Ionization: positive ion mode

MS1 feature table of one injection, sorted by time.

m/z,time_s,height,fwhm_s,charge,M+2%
389.816,813,4.1e0,4,-,-
117.963,814,1.2e1,3,-,-
110.021,814,3.2e1,15,-,-
115.968,814,2.8e1,24,-,-
100.016,814,2.0e1,3,-,-
151.974,814,5.1e0,4,-,-
111.484,814,4.1e0,4,-,-
124.089,814,2.0e0,3,-,-
140.998,815,3.2e1,10,-,-
313.918,815,1.0e1,6,-,-
161.984,815,5.1e0,5,-,-
169.982,815,5.1e0,3,-,-
505.251,816,2.0e1,8,-,-
716.229,816,3.0e0,4,-,-
215.898,816,6.1e0,2,-,-
114.976,816,4.1e0,7,-,-
570.478,816,3.0e0,4,-,-
115.966,817,2.2e1,6,-,-
137.967,817,1.4e1,6,-,-
109.029,817,3.0e0,5,-,-
539.200,817,2.3e1,4,-,-
417.247,817,9.1e0,5,-,-
110.967,817,5.4e0,4,-,-
165.992,818,2.2e1,11,-,-
142.993,818,1.5e1,4,-,-
101.512,818,1.3e1,4,-,-
149.995,818,5.1e0,3,-,-
578.590,818,3.0e0,4,-,-
141.990,819,3.2e1,3,-,-
484.280,819,6.1e0,4,-,-
790.581,819,7.1e0,4,-,-
114.526,819,2.0e0,6,-,-
158.964,820,2.7e1,8,-,-
539.192,820,2.4e1,5,-,-
258.902,820,6.1e0,7,-,-
408.366,820,4.1e0,3,-,-
163.990,820,5.1e0,4,-,-
196.000,821,7.1e0,5,-,-
510.423,821,3.0e0,6,-,-
112.262,821,3.0e0,3,-,-
